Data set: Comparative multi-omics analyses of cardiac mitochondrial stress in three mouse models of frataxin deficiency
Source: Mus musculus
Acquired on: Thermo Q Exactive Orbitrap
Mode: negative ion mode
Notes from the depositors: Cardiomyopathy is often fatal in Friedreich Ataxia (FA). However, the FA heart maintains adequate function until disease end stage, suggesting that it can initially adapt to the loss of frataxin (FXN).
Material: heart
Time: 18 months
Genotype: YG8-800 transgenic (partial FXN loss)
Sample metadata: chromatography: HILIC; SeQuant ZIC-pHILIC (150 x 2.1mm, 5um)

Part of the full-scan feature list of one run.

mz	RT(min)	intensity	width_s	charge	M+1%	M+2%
189.078	18.88	1.8e5	13	-	-	-
185.057	18.88	1.8e5	13	-	-	-
123.031	18.88	1.8e5	13	-	-	-
210.052	18.88	1.8e5	13	-	-	-
195.052	18.88	1.8e5	11	-	-	-
159.067	18.88	1.7e5	13	-	-	-
184.073	18.88	1.7e5	11	-	-	-
184.036	18.88	1.7e5	13	-	-	-
196.073	18.88	1.6e5	11	-	-	-
172.958	18.88	1.6e5	13	-	-	-
189.042	18.88	1.5e5	11	-	-	-
215.042	18.88	1.4e5	10	-	-	-
186.052	18.88	1.4e5	13	-	-	-
183.077	18.88	1.4e5	11	-	-	-
212.068	18.88	1.4e5	13	-	-	-
192.041	18.88	1.4e5	13	-	-	-
135.068	18.88	1.3e5	11	-	-	-
181.073	18.88	1.3e5	11	-	-	-
146.046	18.88	1.2e5	13	-	-	-
151.026	18.88	1.2e5	13	-	-	-
181.062	18.88	1.2e5	13	-	-	-
206.057	18.88	1.2e5	11	-	-	-
176.058	18.88	1.2e5	11	-	-	-
240.063	18.88	1.2e5	13	-	-	-
144.057	18.88	1.1e5	13	-	-	-
190.062	18.88	1.1e5	13	-	-	-
168.078	18.88	1.1e5	13	-	-	-
217.073	18.88	1.1e5	11	-	-	-
165.078	18.88	1.1e5	11	-	-	-
163.026	18.88	1.1e5	13	-	-	-
197.068	18.88	1.1e5	19	-	-	-
197.057	18.88	1.1e5	13	-	-	-
147.041	18.88	1.1e5	10	-	-	-
224.068	18.88	1.0e5	13	-	-	-
223.083	18.88	1.0e5	13	-	-	-
142.062	18.88	1.0e5	11	-	-	-
233.068	18.88	9.8e4	10	-	-	-
236.971	18.88	9.8e4	11	-	-	-
163.051	18.88	9.8e4	13	-	-	-
201.052	18.88	9.8e4	13	-	-	-
131.010	18.88	9.6e4	20	-	-	-
173.020	18.88	9.6e4	13	-	-	-
219.052	18.88	9.5e4	13	-	-	-
158.036	18.88	9.4e4	13	-	-	-
210.088	18.88	9.1e4	13	-	-	-
228.062	18.88	8.8e4	13	-	-	-
211.047	18.88	8.6e4	13	-	-	-
183.052	18.88	8.6e4	14	-	-	-
244.057	18.88	7.8e4	14	-	-	-
200.068	18.88	7.8e4	20	-	-	-
193.037	18.88	7.7e4	13	-	-	-
214.047	18.88	7.7e4	15	-	-	-
204.026	18.88	7.6e4	13	-	-	-
236.079	18.88	7.6e4	15	-	-	-
213.063	18.88	7.3e4	10	-	-	-
251.078	18.88	7.2e4	13	-	-	-
237.063	18.88	7.2e4	13	-	-	-
230.068	18.88	7.2e4	11	-	-	-
204.052	18.88	7.2e4	13	-	-	-
245.052	18.88	7.1e4	13	-	-	-
170.021	18.88	7.0e4	9	-	-	-
144.020	18.88	7.0e4	13	-	-	-
202.047	18.88	7.0e4	13	-	-	-
269.053	18.88	7.0e4	13	-	-	-
187.072	18.88	6.9e4	13	-	-	-
197.031	18.88	6.6e4	13	-	-	-
165.067	18.88	6.6e4	13	-	-	-
227.042	18.88	6.5e4	23	-	-	-
171.077	18.88	6.3e4	13	-	-	-
190.036	18.88	6.2e4	28	-	-	-
174.016	18.88	6.2e4	14	-	-	-
119.049	18.88	6.0e4	19	-	-	-
172.073	18.88	6.0e4	20	-	-	-
79.017	18.88	5.8e4	22	-	-	-
234.063	18.88	5.6e4	18	-	-	-
248.079	18.88	5.5e4	9	-	-	-
194.068	18.88	5.5e4	15	-	-	-
191.094	18.88	5.4e4	10	-	-	-
281.052	18.88	5.4e4	15	-	-	-
199.062	18.88	5.1e4	10	-	-	-
230.042	18.88	4.7e4	20	-	-	-
227.078	18.88	4.3e4	10	-	-	-
179.057	18.90	3.8e5	13	-	-	-
103.999	18.90	3.8e5	30	-	-	-
136.015	18.90	3.3e5	13	-	-	-
157.025	18.90	2.9e5	15	-	-	-
127.999	18.90	2.4e5	29	-	-	-
145.025	18.90	2.4e5	13	-	-	-
105.019	18.90	2.1e5	37	-	-	-
160.025	18.90	2.1e5	15	-	-	-
172.025	18.90	1.8e5	32	-	-	-
115.999	18.90	1.8e5	30	-	-	-
187.036	18.90	1.5e5	15	-	-	-
226.047	18.90	1.4e5	13	-	-	-
159.031	18.90	1.3e5	13	-	-	-
199.036	18.90	1.2e5	13	-	-	-
196.036	18.90	1.2e5	13	-	-	-
178.026	18.90	1.1e5	13	-	-	-
188.031	18.90	1.0e5	9	-	-	-
86.000	18.90	9.7e4	19	-	-	-
256.057	18.90	9.5e4	13	-	-	-
225.063	18.90	9.4e4	11	-	-	-
175.036	18.90	9.2e4	15	-	-	-
100.988	18.90	9.2e4	29	-	-	-
179.046	18.90	8.8e4	13	-	-	-
253.058	18.90	8.3e4	13	-	-	-
109.999	18.90	8.2e4	13	-	-	-
185.020	18.90	8.2e4	13	-	-	-
283.068	18.90	8.0e4	13	-	-	-
208.036	18.90	7.8e4	13	-	-	-
189.051	18.90	7.6e4	11	-	-	-
203.031	18.90	6.8e4	19	-	-	-
200.031	18.90	6.8e4	15	-	-	-
199.047	18.90	6.4e4	13	-	-	-
265.058	18.90	6.4e4	11	-	-	-
255.073	18.90	6.3e4	10	-	-	-
229.046	18.90	6.2e4	7	-	-	-
271.068	18.90	6.2e4	9	-	-	-
215.031	18.90	5.6e4	25	-	-	-
299.063	18.90	5.5e4	11	-	-	-
233.041	18.90	5.5e4	13	-	-	-
212.031	18.90	5.5e4	15	-	-	-
223.047	18.90	5.4e4	14	-	-	-
182.021	18.90	5.2e4	11	-	-	-
295.068	18.90	4.7e4	15	-	-	-
128.994	18.90	4.1e4	22	-	-	-
170.046	18.92	6.8e4	23	-	-	-
164.020	18.92	5.6e4	25	-	-	-
178.073	18.92	5.4e4	19	-	-	-
260.052	18.92	5.1e4	25	-	-	-
218.042	18.92	4.4e4	23	-	-	-
149.009	19.05	2.5e5	24	-	-	-
118.998	19.05	2.1e5	25	-	-	-
158.009	19.05	1.2e5	27	-	-	-
146.009	19.05	9.8e4	29	-	-	-
130.999	19.05	7.4e4	18	-	-	-
188.020	19.05	6.2e4	25	-	-	-
161.020	19.05	4.9e4	5	-	-	-
134.009	19.05	3.9e4	5	-	-	-
143.010	19.07	1.6e5	33	-	-	-
115.004	19.09	3.7e5	14	-	-	-
183.041	19.09	2.4e5	11	-	-	-
142.014	19.09	2.4e5	13	-	-	-
128.010	19.09	1.9e5	11	-	-	-
155.010	19.09	1.8e5	13	-	-	-
181.037	19.09	1.3e5	11	-	-	-
201.052	19.09	1.3e5	11	-	-	-
217.046	19.09	1.0e5	9	-	-	-
240.063	19.09	1.0e5	11	-	-	-
82.017	19.09	9.7e4	9	-	-	-
242.042	19.09	9.6e4	9	-	-	-
133.025	19.09	9.1e4	29	-	-	-
265.058	19.09	7.7e4	5	-	-	-
142.034	19.09	6.5e4	6	-	-	-
141.041	19.09	6.4e4	6	-	-	-
140.023	19.09	6.2e4	6	-	-	-
97.004	19.11	4.0e5	14	-	-	-
131.046	19.11	3.0e5	10	-	-	-
83.001	19.11	2.8e5	34	-	-	-
80.002	19.11	1.7e5	34	-	-	-
121.016	19.11	1.0e5	9	-	-	-
71.014	19.11	9.9e4	28	-	-	-
256.057	19.11	9.0e4	9	-	-	-
105.009	19.11	8.2e4	11	-	-	-
283.068	19.11	7.6e4	10	-	-	-
223.047	19.11	7.6e4	10	-	-	-
136.015	19.13	3.8e5	10	-	-	-
87.020	19.13	3.6e5	9	-	-	-
121.004	19.13	3.0e5	10	-	-	-
128.046	19.13	2.9e5	9	-	-	-
90.010	19.13	2.4e5	9	-	-	-
123.031	19.13	2.3e5	10	-	-	-
106.017	19.13	2.3e5	11	-	-	-
80.025	19.13	2.3e5	9	-	-	-
96.020	19.13	2.1e5	9	-	-	-
100.999	19.13	1.9e5	13	-	-	-
118.005	19.13	1.9e5	9	-	-	-
158.046	19.13	1.8e5	11	-	-	-
158.057	19.13	1.7e5	9	-	-	-
121.028	19.13	1.6e5	9	-	-	-
101.983	19.13	1.4e5	9	-	-	-
77.014	19.13	1.4e5	9	-	-	-
144.041	19.13	1.4e5	9	-	-	-
124.028	19.13	1.3e5	9	-	-	-
163.026	19.13	1.2e5	10	-	-	-
237.063	19.13	1.2e5	9	-	-	-
228.062	19.13	1.1e5	11	-	-	-
106.005	19.13	1.1e5	9	-	-	-
208.036	19.13	9.4e4	10	-	-	-
216.052	19.13	8.6e4	10	-	-	-
151.040	19.13	8.1e4	10	-	-	-
76.004	19.13	8.1e4	9	-	-	-
151.062	19.15	4.1e5	6	-	-	-
72.009	19.15	3.8e5	10	-	-	-
166.026	19.15	3.5e5	9	-	-	-
154.026	19.15	3.4e5	11	-	-	-
151.015	19.15	3.4e5	9	-	-	-
140.035	19.15	3.3e5	10	-	-	-
196.073	19.15	3.0e5	7	-	-	-
207.052	19.15	3.0e5	9	-	-	-
138.020	19.15	2.9e5	9	-	-	-
147.031	19.15	2.9e5	9	-	-	-
209.068	19.15	2.9e5	7	-	-	-
82.041	19.15	2.8e5	7	-	-	-
221.068	19.15	2.8e5	7	-	-	-
157.123	19.15	2.7e5	9	-	-	-
159.031	19.15	2.6e5	7	-	-	-
183.077	19.15	2.6e5	7	-	-	-
85.041	19.15	2.5e5	7	-	-	-
195.052	19.15	2.5e5	9	-	-	-
198.052	19.15	2.5e5	10	-	-	-
189.042	19.15	2.3e5	7	-	-	-
223.083	19.15	2.3e5	7	-	-	-
192.041	19.15	2.2e5	9	-	-	-
112.015	19.15	2.2e5	11	-	-	-
94.041	19.15	2.1e5	9	-	-	-
114.031	19.15	2.1e5	11	-	-	-
96.033	19.15	2.1e5	10	-	-	-
73.029	19.15	2.1e5	11	-	-	-
160.063	19.15	2.1e5	6	-	-	-
185.057	19.15	2.0e5	10	-	-	-
79.030	19.15	1.8e5	6	-	-	-
173.057	19.15	1.7e5	11	-	-	-
217.003	19.15	1.7e5	10	-	-	-
151.026	19.15	1.7e5	9	-	-	-
206.057	19.15	1.7e5	9	-	-	-
196.036	19.15	1.7e5	11	-	-	-
178.026	19.15	1.6e5	10	-	-	-
109.015	19.15	1.6e5	9	-	-	-
270.101	19.15	1.6e5	9	-	-	-
230.068	19.15	1.6e5	6	-	-	-
219.052	19.15	1.6e5	7	-	-	-
220.084	19.15	1.5e5	6	-	-	-
206.068	19.15	1.5e5	7	-	-	-
248.079	19.15	1.5e5	6	-	-	-
174.041	19.15	1.5e5	11	-	-	-
85.029	19.15	1.4e5	9	-	-	-
200.068	19.15	1.3e5	9	-	-	-
154.015	19.15	1.3e5	10	-	-	-
187.072	19.15	1.3e5	7	-	-	-
172.036	19.15	1.3e5	11	-	-	-
185.047	19.15	1.3e5	7	-	-	-
147.056	19.15	1.2e5	9	-	-	-
140.054	19.15	1.2e5	7	-	-	-
188.046	19.15	1.2e5	7	-	-	-
145.062	19.15	1.2e5	9	-	-	-
192.053	19.15	1.1e5	7	-	-	-
239.078	19.15	1.1e5	7	-	-	-
199.072	19.15	1.1e5	9	-	-	-
251.078	19.15	1.1e5	9	-	-	-
175.026	19.15	1.1e5	9	-	-	-
172.958	19.15	1.1e5	11	-	-	-
234.063	19.15	1.1e5	6	-	-	-
267.073	19.15	1.1e5	9	-	-	-
89.014	19.15	1.1e5	7	-	-	-
83.028	19.15	1.1e5	11	-	-	-
181.026	19.15	1.0e5	10	-	-	-
198.088	19.15	1.0e5	7	-	-	-
154.051	19.15	1.0e5	9	-	-	-
143.108	19.15	1.0e5	7	-	-	-
103.018	19.15	9.9e4	9	-	-	-
205.037	19.15	9.7e4	9	-	-	-
170.046	19.15	9.4e4	10	-	-	-
215.068	19.15	9.4e4	9	-	-	-
238.058	19.15	9.2e4	10	-	-	-
195.041	19.15	9.0e4	10	-	-	-
167.065	19.15	9.0e4	9	-	-	-
215.042	19.15	9.0e4	9	-	-	-
130.087	19.15	8.9e4	9	-	-	-
249.063	19.15	8.5e4	9	-	-	-
84.022	19.15	8.4e4	9	-	-	-
252.074	19.15	8.1e4	10	-	-	-
241.058	19.15	7.6e4	10	-	-	-
162.041	19.15	6.1e4	10	-	-	-
190.062	19.17	3.1e5	7	-	-	-
146.072	19.17	2.7e5	5	-	-	-
207.089	19.17	2.6e5	5	-	-	-
165.078	19.17	2.5e5	6	-	-	-
159.041	19.17	2.3e5	11	-	-	-
135.068	19.17	2.3e5	7	-	-	-
173.083	19.17	2.2e5	5	-	-	-
164.083	19.17	2.2e5	5	-	-	-
135.039	19.17	2.1e5	7	-	-	-
201.025	19.17	2.0e5	7	-	-	-
161.083	19.17	1.9e5	6	-	-	-
172.063	19.17	1.8e5	6	-	-	-
212.068	19.17	1.8e5	9	-	-	-
210.088	19.17	1.7e5	5	-	-	-
114.936	19.17	1.6e5	7	-	-	-
204.089	19.17	1.4e5	6	-	-	-
117.046	19.17	1.4e5	5	-	-	-
101.061	19.17	1.4e5	9	-	-	-
255.233	19.17	1.2e5	7	-	-	-
225.063	19.17	1.2e5	7	-	-	-
203.094	19.17	1.2e5	5	-	-	-
215.057	19.17	1.1e5	10	-	-	-
151.070	19.17	1.1e5	6	-	-	-
165.050	19.17	1.1e5	7	-	-	-
115.076	19.17	1.0e5	9	-	-	-
83.022	19.17	8.5e4	9	-	-	-
247.083	19.17	8.1e4	7	-	-	-
121.060	19.17	8.1e4	5	-	-	-
